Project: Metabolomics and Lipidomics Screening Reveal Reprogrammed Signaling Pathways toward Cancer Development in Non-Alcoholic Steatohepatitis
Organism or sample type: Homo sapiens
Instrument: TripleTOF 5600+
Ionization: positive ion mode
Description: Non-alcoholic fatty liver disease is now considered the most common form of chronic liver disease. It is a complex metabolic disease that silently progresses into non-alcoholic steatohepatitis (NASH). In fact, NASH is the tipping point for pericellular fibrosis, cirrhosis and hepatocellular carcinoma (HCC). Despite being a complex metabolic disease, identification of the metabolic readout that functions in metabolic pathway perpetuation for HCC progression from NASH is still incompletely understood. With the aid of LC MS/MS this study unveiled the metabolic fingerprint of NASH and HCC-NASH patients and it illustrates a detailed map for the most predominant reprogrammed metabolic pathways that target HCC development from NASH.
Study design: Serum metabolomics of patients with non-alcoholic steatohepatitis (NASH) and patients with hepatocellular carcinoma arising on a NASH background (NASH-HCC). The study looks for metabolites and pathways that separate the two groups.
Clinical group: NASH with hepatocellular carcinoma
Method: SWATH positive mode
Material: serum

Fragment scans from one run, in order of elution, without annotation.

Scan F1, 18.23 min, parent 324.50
| m/z | rel. int. |
|---|---|
| 112.8949 | 16 |
| 147.0794 | 76 |
| 212.2357 | 15 |
| 221.1158 | 15 |
| 281.2507 | 21 |
| 303.2316 | 17 |
| 304.3010 | 100 |
| 305.3019 | 25 |
| 309.1984 | 24 |
| 313.2368 | 16 |
| 316.2820 | 19 |
| 317.1214 | 19 |
| 317.1969 | 17 |
| 321.2443 | 15 |

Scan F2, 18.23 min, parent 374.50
| m/z | rel. int. |
|---|---|
| 147.0783 | 44 |
| 149.0229 | 100 |
| 163.0751 | 47 |
| 219.0996 | 43 |
| 233.1555 | 32 |
| 279.1570 | 24 |
| 321.2420 | 35 |
| 354.2523 | 39 |
| 355.0684 | 39 |
| 355.2570 | 34 |
| 363.2561 | 28 |
| 365.1556 | 30 |
| 366.2939 | 37 |
| 371.2494 | 35 |

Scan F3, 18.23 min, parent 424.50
| m/z | rel. int. |
|---|---|
| 133.0923 | 37 |
| 279.2338 | 100 |
| 385.3055 | 31 |
| 386.3170 | 32 |
| 391.2815 | 41 |
| 395.2854 | 33 |
| 404.2485 | 32 |
| 405.3020 | 30 |
| 407.3323 | 44 |
| 410.3060 | 54 |
| 411.3047 | 54 |
| 412.3407 | 63 |
| 415.2719 | 53 |
| 421.2640 | 36 |

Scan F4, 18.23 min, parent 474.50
| m/z | rel. int. |
|---|---|
| 104.1050 | 79 |
| 124.9991 | 35 |
| 133.0849 | 30 |
| 181.0240 | 32 |
| 184.0726 | 100 |
| 240.0975 | 39 |
| 341.0163 | 45 |
| 363.3097 | 30 |
| 429.0896 | 29 |
| 445.1206 | 40 |
| 451.3656 | 49 |
| 461.2945 | 41 |
| 467.3580 | 73 |
| 468.3786 | 61 |

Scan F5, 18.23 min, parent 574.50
| m/z | rel. int. |
|---|---|
| 104.1062 | 10 |
| 184.0727 | 9 |
| 227.1995 | 10 |
| 489.3176 | 26 |
| 501.2347 | 21 |
| 512.4118 | 13 |
| 550.3386 | 8 |
| 555.4105 | 15 |
| 560.3112 | 100 |
| 561.3158 | 40 |
| 562.3100 | 21 |
| 563.2015 | 12 |
| 572.3717 | 24 |
| 572.4338 | 26 |

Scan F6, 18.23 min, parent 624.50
| m/z | rel. int. |
|---|---|
| 227.2013 | 36 |
| 355.0717 | 44 |
| 560.3091 | 45 |
| 607.2328 | 78 |
| 609.2403 | 38 |
| 610.1863 | 69 |
| 610.3348 | 39 |
| 611.1832 | 41 |
| 612.1830 | 33 |
| 616.1727 | 43 |
| 616.4615 | 100 |
| 617.4602 | 39 |
| 621.3601 | 60 |
| 622.3583 | 29 |

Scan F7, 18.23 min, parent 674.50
| m/z | rel. int. |
|---|---|
| 184.0715 | 18 |
| 227.2002 | 17 |
| 429.0867 | 18 |
| 560.3075 | 24 |
| 651.2600 | 20 |
| 658.4509 | 20 |
| 660.4860 | 55 |
| 661.4848 | 19 |
| 662.4911 | 16 |
| 665.3833 | 100 |
| 666.3876 | 32 |
| 667.3765 | 21 |
| 669.3869 | 17 |
| 671.4512 | 22 |

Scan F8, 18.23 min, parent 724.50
| m/z | rel. int. |
|---|---|
| 184.0729 | 88 |
| 227.1990 | 29 |
| 560.3093 | 32 |
| 703.5681 | 89 |
| 704.5562 | 70 |
| 707.4294 | 20 |
| 709.4134 | 100 |
| 710.4197 | 38 |
| 711.4079 | 24 |
| 712.4332 | 20 |
| 715.4794 | 23 |
| 717.4607 | 22 |
| 718.3844 | 19 |
| 721.3511 | 23 |

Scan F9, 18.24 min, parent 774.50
| m/z | rel. int. |
|---|---|
| 133.0853 | 10 |
| 177.1104 | 7 |
| 184.0746 | 11 |
| 560.3056 | 10 |
| 735.4880 | 12 |
| 752.5164 | 100 |
| 753.4441 | 19 |
| 753.5170 | 46 |
| 754.4534 | 11 |
| 754.5174 | 16 |
| 756.5419 | 7 |
| 759.2293 | 9 |
| 767.5519 | 7 |
| 768.4860 | 7 |

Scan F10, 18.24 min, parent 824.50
| m/z | rel. int. |
|---|---|
| 518.3075 | 4 |
| 560.3152 | 9 |
| 801.4831 | 5 |
| 802.5287 | 4 |
| 804.5372 | 3 |
| 811.5086 | 7 |
| 811.5844 | 3 |
| 812.5347 | 4 |
| 817.4752 | 100 |
| 818.4818 | 54 |
| 819.4737 | 26 |
| 820.4838 | 8 |
| 820.5630 | 5 |
| 822.5289 | 5 |

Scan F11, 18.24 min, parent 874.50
| m/z | rel. int. |
|---|---|
| 501.2397 | 5 |
| 544.3420 | 5 |
| 560.3091 | 14 |
| 577.5139 | 5 |
| 602.4756 | 5 |
| 853.4417 | 5 |
| 855.5380 | 4 |
| 856.5460 | 6 |
| 858.4721 | 5 |
| 861.4976 | 100 |
| 862.5002 | 50 |
| 863.5077 | 26 |
| 864.4958 | 9 |
| 867.5573 | 8 |

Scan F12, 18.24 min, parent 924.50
| m/z | rel. int. |
|---|---|
| 560.3051 | 42 |
| 561.3178 | 15 |
| 634.4237 | 9 |
| 812.2592 | 10 |
| 901.5839 | 12 |
| 902.5170 | 10 |
| 903.5341 | 15 |
| 905.5164 | 100 |
| 906.5152 | 60 |
| 907.1856 | 9 |
| 907.2621 | 9 |
| 907.5467 | 18 |
| 914.5121 | 9 |
| 917.5682 | 14 |

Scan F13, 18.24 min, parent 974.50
| m/z | rel. int. |
|---|---|
| 518.3050 | 23 |
| 544.3405 | 23 |
| 560.3087 | 100 |
| 561.3146 | 35 |
| 951.5543 | 54 |
| 952.5385 | 24 |
| 954.2942 | 25 |
| 956.5131 | 35 |
| 958.1305 | 20 |
| 958.2114 | 20 |
| 967.5541 | 32 |
| 970.5409 | 20 |
| 971.3973 | 23 |
| 972.6484 | 48 |

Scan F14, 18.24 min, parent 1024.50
| m/z | rel. int. |
|---|---|
| 518.2946 | 31 |
| 548.3146 | 27 |
| 560.3114 | 100 |
| 561.3195 | 53 |
| 1001.5432 | 42 |
| 1001.6783 | 57 |
| 1002.5978 | 41 |
| 1003.6312 | 34 |
| 1004.4954 | 52 |
| 1005.5536 | 32 |
| 1006.0770 | 29 |
| 1006.7272 | 40 |
| 1011.5673 | 44 |
| 1016.6334 | 28 |

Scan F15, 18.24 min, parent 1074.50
| m/z | rel. int. |
|---|---|
| 518.3065 | 37 |
| 560.3173 | 100 |
| 561.3241 | 18 |
| 958.2070 | 17 |
| 1052.6166 | 21 |
| 1053.6794 | 18 |
| 1056.4125 | 22 |
| 1058.7317 | 22 |
| 1060.8833 | 24 |
| 1061.5176 | 24 |
| 1065.6770 | 22 |
| 1066.5901 | 20 |
| 1066.8583 | 18 |
| 1068.5557 | 28 |

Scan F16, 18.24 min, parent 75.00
| m/z | rel. int. |
|---|---|
| 51.0235 | 3 |
| 53.0022 | 12 |
| 53.0386 | 6 |
| 55.0567 | 2 |
| 58.0664 | 8 |
| 59.0501 | 100 |
| 60.0520 | 11 |
| 60.0815 | 6 |
| 61.0325 | 6 |
| 67.0477 | 2 |
| 69.0460 | 17 |
| 70.0659 | 4 |
| 71.0656 | 2 |
| 72.0813 | 4 |

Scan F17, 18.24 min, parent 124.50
| m/z | rel. int. |
|---|---|
| 58.0637 | 72 |
| 59.0481 | 26 |
| 59.0710 | 18 |
| 65.0382 | 18 |
| 72.0805 | 18 |
| 73.0633 | 12 |
| 79.0528 | 12 |
| 93.0603 | 9 |
| 106.0625 | 10 |
| 108.0762 | 8 |
| 115.0529 | 9 |
| 118.0846 | 100 |
| 121.0288 | 12 |
| 122.0908 | 15 |

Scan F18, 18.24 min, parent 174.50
| m/z | rel. int. |
|---|---|
| 91.0536 | 17 |
| 102.0908 | 22 |
| 105.0690 | 17 |
| 121.0270 | 22 |
| 133.0652 | 20 |
| 135.0439 | 68 |
| 149.0212 | 82 |
| 152.0619 | 18 |
| 158.0947 | 18 |
| 158.1525 | 100 |
| 159.1541 | 17 |
| 160.1059 | 17 |
| 163.0412 | 28 |
| 165.0699 | 50 |

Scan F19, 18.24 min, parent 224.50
| m/z | rel. int. |
|---|---|
| 57.0686 | 36 |
| 93.0665 | 20 |
| 149.0218 | 86 |
| 159.0643 | 28 |
| 165.0509 | 22 |
| 177.0530 | 20 |
| 179.1041 | 54 |
| 191.0831 | 19 |
| 193.1204 | 43 |
| 204.1394 | 22 |
| 205.1569 | 100 |
| 207.1662 | 27 |
| 219.1744 | 25 |
| 220.1826 | 28 |

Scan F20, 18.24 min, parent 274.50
| m/z | rel. int. |
|---|---|
| 57.0694 | 4 |
| 121.0294 | 4 |
| 149.0243 | 100 |
| 150.0278 | 11 |
| 158.1905 | 4 |
| 186.2218 | 5 |
| 191.0869 | 27 |
| 192.0904 | 4 |
| 201.0463 | 3 |
| 205.0880 | 9 |
| 253.2165 | 5 |
| 256.3024 | 11 |
| 270.2799 | 5 |
| 270.3173 | 3 |

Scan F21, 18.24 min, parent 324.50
| m/z | rel. int. |
|---|---|
| 91.0526 | 14 |
| 112.8938 | 18 |
| 145.0953 | 16 |
| 147.0794 | 81 |
| 163.0717 | 13 |
| 212.2325 | 13 |
| 279.2372 | 18 |
| 291.2402 | 21 |
| 300.3503 | 24 |
| 304.2965 | 100 |
| 305.3033 | 22 |
| 307.2422 | 16 |
| 309.2045 | 25 |
| 316.2845 | 15 |

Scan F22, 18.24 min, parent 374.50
| m/z | rel. int. |
|---|---|
| 149.0214 | 100 |
| 163.0732 | 69 |
| 219.1004 | 29 |
| 303.2319 | 37 |
| 321.2443 | 29 |
| 335.2757 | 35 |
| 343.2612 | 28 |
| 355.0744 | 43 |
| 355.2501 | 30 |
| 356.0671 | 25 |
| 365.1432 | 35 |
| 365.2829 | 30 |
| 366.3009 | 27 |
| 371.2914 | 26 |

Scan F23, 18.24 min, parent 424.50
| m/z | rel. int. |
|---|---|
| 133.0858 | 40 |
| 221.1517 | 28 |
| 279.2287 | 100 |
| 375.2778 | 47 |
| 401.2989 | 51 |
| 407.2703 | 38 |
| 407.3298 | 47 |
| 409.2974 | 27 |
| 410.2987 | 59 |
| 411.3171 | 35 |
| 412.3420 | 47 |
| 415.2607 | 29 |
| 420.2884 | 37 |
| 421.2990 | 30 |

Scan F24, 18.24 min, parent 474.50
| m/z | rel. int. |
|---|---|
| 104.1055 | 73 |
| 124.9990 | 34 |
| 133.0860 | 37 |
| 184.0726 | 97 |
| 240.0988 | 30 |
| 341.0195 | 36 |
| 429.0890 | 44 |
| 445.1208 | 42 |
| 447.3481 | 35 |
| 451.3599 | 69 |
| 461.2866 | 52 |
| 462.2884 | 30 |
| 467.3571 | 100 |
| 468.3783 | 77 |

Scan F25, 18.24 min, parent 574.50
| m/z | rel. int. |
|---|---|
| 104.1074 | 11 |
| 184.0735 | 14 |
| 227.2006 | 16 |
| 489.3210 | 30 |
| 495.3897 | 11 |
| 501.2401 | 41 |
| 502.2425 | 14 |
| 512.4193 | 18 |
| 555.4080 | 12 |
| 560.3119 | 100 |
| 561.3185 | 46 |
| 562.3135 | 28 |
| 563.2055 | 21 |
| 572.3743 | 63 |

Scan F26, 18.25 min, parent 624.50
| m/z | rel. int. |
|---|---|
| 227.1983 | 47 |
| 355.0704 | 64 |
| 533.3383 | 45 |
| 560.3068 | 37 |
| 607.2252 | 99 |
| 610.1772 | 92 |
| 610.3223 | 61 |
| 611.1808 | 52 |
| 612.1791 | 41 |
| 616.1705 | 62 |
| 616.4549 | 91 |
| 617.4586 | 53 |
| 621.3560 | 100 |
| 622.3522 | 43 |

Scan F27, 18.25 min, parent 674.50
| m/z | rel. int. |
|---|---|
| 184.0716 | 13 |
| 227.1979 | 16 |
| 429.0881 | 23 |
| 616.1727 | 18 |
| 651.2601 | 29 |
| 653.2544 | 15 |
| 660.4794 | 24 |
| 661.4837 | 16 |
| 662.4239 | 16 |
| 665.3832 | 100 |
| 666.3844 | 26 |
| 667.3999 | 13 |
| 671.4331 | 26 |
| 672.4568 | 18 |

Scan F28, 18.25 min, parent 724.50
| m/z | rel. int. |
|---|---|
| 184.0724 | 59 |
| 560.3160 | 17 |
| 701.5569 | 11 |
| 703.5657 | 67 |
| 704.5695 | 33 |
| 706.5003 | 10 |
| 707.4317 | 12 |
| 708.4783 | 15 |
| 709.4077 | 100 |
| 710.4175 | 31 |
| 711.4205 | 16 |
| 714.3666 | 12 |
| 715.4818 | 12 |
| 716.4959 | 12 |

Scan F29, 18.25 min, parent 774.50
| m/z | rel. int. |
|---|---|
| 133.0866 | 7 |
| 184.0741 | 6 |
| 277.2157 | 7 |
| 560.3187 | 5 |
| 735.4902 | 10 |
| 752.5180 | 100 |
| 753.4284 | 5 |
| 753.5175 | 51 |
| 754.4486 | 7 |
| 754.5145 | 18 |
| 755.5105 | 6 |
| 756.3315 | 5 |
| 758.2260 | 6 |
| 760.2482 | 5 |

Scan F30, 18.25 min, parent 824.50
| m/z | rel. int. |
|---|---|
| 548.3027 | 3 |
| 560.3054 | 8 |
| 801.4683 | 3 |
| 803.5110 | 3 |
| 804.4401 | 3 |
| 811.5062 | 6 |
| 812.4928 | 3 |
| 817.3598 | 3 |
| 817.4706 | 100 |
| 818.4720 | 48 |
| 819.4651 | 29 |
| 820.4373 | 3 |
| 820.4974 | 10 |
| 821.5710 | 4 |

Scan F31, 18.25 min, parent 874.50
| m/z | rel. int. |
|---|---|
| 560.3098 | 18 |
| 561.3245 | 7 |
| 680.4109 | 6 |
| 736.3524 | 5 |
| 852.8434 | 5 |
| 855.5201 | 7 |
| 857.6042 | 6 |
| 860.6425 | 5 |
| 861.4922 | 100 |
| 862.5017 | 49 |
| 863.5008 | 26 |
| 864.4998 | 9 |
| 864.5634 | 5 |
| 867.5424 | 10 |

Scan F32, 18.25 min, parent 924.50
| m/z | rel. int. |
|---|---|
| 518.2948 | 12 |
| 548.3032 | 11 |
| 560.3061 | 49 |
| 698.3901 | 11 |
| 754.3189 | 12 |
| 810.2854 | 13 |
| 905.5153 | 100 |
| 906.2502 | 14 |
| 906.5084 | 57 |
| 907.5137 | 17 |
| 908.4963 | 15 |
| 911.5536 | 16 |
| 919.4805 | 13 |
| 922.0084 | 20 |

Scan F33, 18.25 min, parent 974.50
| m/z | rel. int. |
|---|---|
| 480.3374 | 21 |
| 518.3110 | 31 |
| 520.3156 | 24 |
| 560.3125 | 100 |
| 561.3184 | 38 |
| 620.4591 | 25 |
| 678.4089 | 20 |
| 692.3651 | 18 |
| 694.3701 | 29 |
| 898.1977 | 19 |
| 906.1935 | 20 |
| 950.5592 | 35 |
| 960.1332 | 30 |
| 963.4863 | 25 |

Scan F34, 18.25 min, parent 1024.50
| m/z | rel. int. |
|---|---|
| 518.3030 | 29 |
| 522.3575 | 22 |
| 548.3079 | 34 |
| 560.3198 | 100 |
| 561.3195 | 45 |
| 607.2289 | 21 |
| 956.1642 | 38 |
| 1002.5990 | 61 |
| 1004.4010 | 25 |
| 1004.8799 | 22 |
| 1007.6619 | 21 |
| 1008.2941 | 22 |
| 1009.1508 | 21 |
| 1015.5493 | 25 |

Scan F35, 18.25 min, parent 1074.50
| m/z | rel. int. |
|---|---|
| 560.3119 | 100 |
| 561.2978 | 47 |
| 610.3253 | 42 |
| 1051.5557 | 39 |
| 1054.5660 | 50 |
| 1054.7031 | 57 |
| 1055.5022 | 39 |
| 1055.6392 | 39 |
| 1057.6781 | 35 |
| 1062.6948 | 35 |
| 1063.8599 | 29 |
| 1065.5894 | 73 |
| 1066.5955 | 35 |
| 1068.9465 | 31 |

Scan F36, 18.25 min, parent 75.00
| m/z | rel. int. |
|---|---|
| 53.0005 | 9 |
| 53.0383 | 6 |
| 57.0518 | 3 |
| 58.8660 | 4 |
| 59.0476 | 100 |
| 60.0457 | 9 |
| 60.0789 | 6 |
| 61.0283 | 7 |
| 61.0407 | 5 |
| 69.0431 | 26 |
| 70.0631 | 7 |
| 72.0794 | 3 |
| 73.0635 | 2 |

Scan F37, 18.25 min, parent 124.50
| m/z | rel. int. |
|---|---|
| 58.0654 | 62 |
| 59.0485 | 26 |
| 59.0722 | 24 |
| 65.0385 | 23 |
| 72.0802 | 14 |
| 73.0635 | 12 |
| 77.0376 | 14 |
| 91.0545 | 12 |
| 93.0641 | 10 |
| 108.0767 | 11 |
| 109.0108 | 15 |
| 118.0859 | 100 |
| 121.0316 | 20 |
| 122.0971 | 14 |

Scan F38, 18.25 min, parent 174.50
| m/z | rel. int. |
|---|---|
| 73.0640 | 18 |
| 107.0500 | 16 |
| 133.0644 | 17 |
| 135.0421 | 34 |
| 149.0225 | 46 |
| 158.1521 | 100 |
| 161.0983 | 14 |
| 162.1093 | 22 |
| 163.0369 | 15 |
| 164.1380 | 14 |
| 165.0690 | 22 |
| 170.0932 | 18 |
| 171.1430 | 15 |
| 172.1672 | 15 |

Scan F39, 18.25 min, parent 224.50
| m/z | rel. int. |
|---|---|
| 57.0700 | 31 |
| 73.0651 | 22 |
| 93.0703 | 25 |
| 95.0846 | 22 |
| 131.0878 | 18 |
| 145.1025 | 26 |
| 149.0245 | 100 |
| 165.0560 | 20 |
| 179.1074 | 41 |
| 193.1228 | 27 |
| 205.1569 | 93 |
| 206.1672 | 23 |
| 219.1770 | 30 |
| 220.1833 | 24 |

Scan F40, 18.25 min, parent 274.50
| m/z | rel. int. |
|---|---|
| 57.0697 | 4 |
| 121.0297 | 4 |
| 149.0235 | 100 |
| 150.0264 | 11 |
| 158.1905 | 6 |
| 186.2227 | 6 |
| 191.0854 | 20 |
| 192.0889 | 4 |
| 201.0464 | 4 |
| 205.0846 | 6 |
| 253.2185 | 5 |
| 255.1770 | 3 |
| 256.2992 | 14 |
| 270.3145 | 5 |

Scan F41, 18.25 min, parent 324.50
| m/z | rel. int. |
|---|---|
| 91.0547 | 16 |
| 112.8958 | 26 |
| 147.0795 | 81 |
| 163.0745 | 21 |
| 277.2158 | 18 |
| 279.2279 | 16 |
| 281.2452 | 17 |
| 291.2406 | 16 |
| 300.3509 | 19 |
| 304.2996 | 100 |
| 309.2166 | 40 |
| 317.1157 | 24 |
| 319.1129 | 16 |
| 321.2393 | 21 |

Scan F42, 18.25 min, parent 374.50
| m/z | rel. int. |
|---|---|
| 129.0534 | 35 |
| 149.0225 | 100 |
| 163.0733 | 86 |
| 233.1534 | 30 |
| 303.2317 | 26 |
| 315.2174 | 33 |
| 335.2746 | 36 |
| 355.0700 | 55 |
| 355.2601 | 37 |
| 361.2760 | 27 |
| 365.1389 | 51 |
| 365.2776 | 29 |
| 366.2863 | 42 |
| 367.2204 | 28 |

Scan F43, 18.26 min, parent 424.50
| m/z | rel. int. |
|---|---|
| 133.0894 | 93 |
| 177.1107 | 50 |
| 279.2341 | 100 |
| 373.2758 | 64 |
| 385.3197 | 53 |
| 395.2955 | 70 |
| 404.2584 | 51 |
| 407.3395 | 71 |
| 410.3065 | 62 |
| 411.3145 | 70 |
| 412.3402 | 83 |
| 413.2850 | 64 |
| 417.2721 | 56 |
| 419.3026 | 56 |

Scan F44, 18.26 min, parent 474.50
| m/z | rel. int. |
|---|---|
| 104.1063 | 39 |
| 184.0738 | 68 |
| 341.0161 | 27 |
| 401.2990 | 22 |
| 429.0865 | 22 |
| 445.1142 | 45 |
| 451.3516 | 58 |
| 461.2877 | 68 |
| 462.2904 | 25 |
| 465.3490 | 29 |
| 467.2751 | 24 |
| 467.3570 | 100 |
| 468.3723 | 71 |
| 469.3786 | 23 |

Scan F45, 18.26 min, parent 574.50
| m/z | rel. int. |
|---|---|
| 104.1055 | 13 |
| 184.0710 | 12 |
| 227.1997 | 11 |
| 489.3153 | 26 |
| 501.2364 | 20 |
| 512.4136 | 25 |
| 555.4058 | 9 |
| 556.4009 | 10 |
| 560.3095 | 100 |
| 561.3121 | 38 |
| 562.3107 | 20 |
| 563.2040 | 17 |
| 572.3689 | 47 |
| 572.4276 | 25 |

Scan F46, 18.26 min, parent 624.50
| m/z | rel. int. |
|---|---|
| 227.1994 | 48 |
| 355.0708 | 72 |
| 533.3470 | 51 |
| 534.3542 | 26 |
| 560.3142 | 28 |
| 607.2285 | 61 |
| 610.1868 | 100 |
| 610.3214 | 29 |
| 611.1844 | 62 |
| 612.1817 | 32 |
| 616.1758 | 41 |
| 616.4595 | 56 |
| 617.4634 | 31 |
| 621.3538 | 69 |

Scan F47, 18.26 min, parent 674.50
| m/z | rel. int. |
|---|---|
| 227.1978 | 26 |
| 429.0865 | 18 |
| 560.3204 | 23 |
| 593.2277 | 20 |
| 616.1712 | 19 |
| 651.2507 | 44 |
| 652.2542 | 20 |
| 660.4833 | 39 |
| 661.4919 | 19 |
| 663.4354 | 18 |
| 665.3807 | 100 |
| 666.3882 | 55 |
| 671.4630 | 33 |
| 672.4634 | 17 |

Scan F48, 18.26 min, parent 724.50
| m/z | rel. int. |
|---|---|
| 184.0744 | 84 |
| 227.2028 | 13 |
| 560.3117 | 22 |
| 701.5576 | 17 |
| 703.5715 | 100 |
| 704.5842 | 43 |
| 705.5790 | 25 |
| 707.4174 | 13 |
| 708.4849 | 67 |
| 709.4143 | 100 |
| 709.4965 | 18 |
| 710.4148 | 31 |
| 711.3937 | 12 |
| 718.5563 | 13 |

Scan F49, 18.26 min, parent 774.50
| m/z | rel. int. |
|---|---|
| 133.0845 | 6 |
| 184.0728 | 4 |
| 277.2122 | 6 |
| 560.3141 | 4 |
| 735.4941 | 11 |
| 736.4906 | 5 |
| 752.5168 | 100 |
| 753.4396 | 12 |
| 753.5208 | 44 |
| 754.5202 | 17 |
| 758.2249 | 6 |
| 759.2211 | 4 |
| 768.5213 | 4 |
| 769.4748 | 4 |

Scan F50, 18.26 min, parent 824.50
| m/z | rel. int. |
|---|---|
| 548.3127 | 5 |
| 560.3036 | 11 |
| 802.5256 | 4 |
| 805.5533 | 6 |
| 806.5696 | 9 |
| 807.4177 | 4 |
| 807.5581 | 4 |
| 811.5178 | 10 |
| 812.5082 | 6 |
| 817.4711 | 100 |
| 818.4711 | 49 |
| 819.4666 | 20 |
| 820.4764 | 7 |
| 820.5565 | 4 |

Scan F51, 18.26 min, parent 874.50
| m/z | rel. int. |
|---|---|
| 548.2971 | 6 |
| 560.3029 | 11 |
| 561.3190 | 6 |
| 577.5184 | 5 |
| 586.4828 | 4 |
| 736.3497 | 5 |
| 854.5466 | 6 |
| 860.5679 | 4 |
| 861.4934 | 100 |
| 862.4830 | 55 |
| 863.4916 | 26 |
| 864.4889 | 9 |
| 864.5976 | 4 |
| 868.5405 | 6 |

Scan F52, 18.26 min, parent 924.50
| m/z | rel. int. |
|---|---|
| 544.3414 | 11 |
| 548.3161 | 7 |
| 560.3159 | 29 |
| 660.4320 | 10 |
| 768.2952 | 7 |
| 840.2518 | 11 |
| 905.5229 | 100 |
| 906.5213 | 63 |
| 907.5112 | 35 |
| 909.4583 | 7 |
| 912.6152 | 13 |
| 913.5934 | 9 |
| 920.4932 | 7 |
| 922.0084 | 8 |

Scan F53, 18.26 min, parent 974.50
| m/z | rel. int. |
|---|---|
| 518.2947 | 41 |
| 544.3388 | 40 |
| 548.3130 | 40 |
| 560.3126 | 100 |
| 561.3201 | 78 |
| 616.1768 | 35 |
| 674.4001 | 38 |
| 900.2144 | 34 |
| 950.5657 | 52 |
| 951.5485 | 61 |
| 954.5066 | 37 |
| 959.3776 | 44 |
| 967.5063 | 30 |
| 972.6646 | 83 |

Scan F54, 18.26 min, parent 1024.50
| m/z | rel. int. |
|---|---|
| 518.2921 | 19 |
| 522.3502 | 20 |
| 548.3108 | 36 |
| 560.3094 | 100 |
| 561.3141 | 32 |
| 958.1945 | 25 |
| 1001.6638 | 21 |
| 1003.6208 | 19 |
| 1004.6493 | 37 |
| 1005.5292 | 24 |
| 1008.5587 | 35 |
| 1016.6536 | 36 |
| 1017.6781 | 32 |
| 1020.6591 | 27 |

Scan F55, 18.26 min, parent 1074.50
| m/z | rel. int. |
|---|---|
| 518.2984 | 27 |
| 532.3259 | 44 |
| 548.3053 | 35 |
| 560.3047 | 100 |
| 561.3123 | 36 |
| 1050.6948 | 23 |
| 1050.8779 | 23 |
| 1052.6543 | 31 |
| 1053.3148 | 38 |
| 1053.5703 | 40 |
| 1058.6079 | 30 |
| 1059.4368 | 24 |
| 1070.5170 | 24 |
| 1071.6123 | 24 |

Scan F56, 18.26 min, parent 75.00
| m/z | rel. int. |
|---|---|
| 51.0237 | 8 |
| 53.0018 | 17 |
| 53.0379 | 8 |
| 55.0522 | 7 |
| 58.0277 | 8 |
| 58.8668 | 7 |
| 59.0481 | 100 |
| 60.0481 | 7 |
| 61.0249 | 9 |
| 61.0457 | 6 |
| 63.9956 | 5 |
| 65.0335 | 6 |
| 69.0429 | 24 |
| 70.0611 | 13 |

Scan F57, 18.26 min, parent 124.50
| m/z | rel. int. |
|---|---|
| 58.0639 | 69 |
| 59.0478 | 35 |
| 59.0704 | 23 |
| 65.0371 | 22 |
| 72.0792 | 12 |
| 73.0637 | 12 |
| 77.0357 | 9 |
| 86.0574 | 10 |
| 105.0629 | 10 |
| 107.0700 | 11 |
| 118.0858 | 100 |
| 119.0864 | 12 |
| 121.0300 | 8 |
| 122.0984 | 11 |

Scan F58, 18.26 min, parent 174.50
| m/z | rel. int. |
|---|---|
| 73.0653 | 15 |
| 91.0554 | 15 |
| 107.0514 | 15 |
| 117.0617 | 15 |
| 121.0899 | 15 |
| 133.0638 | 16 |
| 135.0446 | 36 |
| 135.0994 | 18 |
| 149.0238 | 45 |
| 158.1546 | 100 |
| 162.1113 | 16 |
| 163.0430 | 18 |
| 165.0724 | 36 |
| 171.1492 | 14 |

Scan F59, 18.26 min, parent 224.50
| m/z | rel. int. |
|---|---|
| 57.0692 | 30 |
| 93.0686 | 18 |
| 95.0839 | 19 |
| 149.0233 | 61 |
| 159.0647 | 21 |
| 165.0570 | 21 |
| 179.1069 | 36 |
| 193.1208 | 47 |
| 205.1572 | 100 |
| 206.1596 | 19 |
| 207.1643 | 23 |
| 219.1722 | 16 |
| 220.1802 | 21 |
| 222.1144 | 21 |

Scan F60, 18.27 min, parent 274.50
| m/z | rel. int. |
|---|---|
| 57.0686 | 5 |
| 121.0263 | 3 |
| 149.0229 | 100 |
| 150.0251 | 10 |
| 158.1900 | 4 |
| 186.2199 | 6 |
| 191.0857 | 17 |
| 192.0862 | 3 |
| 205.0878 | 6 |
| 247.2275 | 3 |
| 253.2141 | 3 |
| 256.2982 | 12 |
| 270.2766 | 5 |
| 270.3103 | 5 |
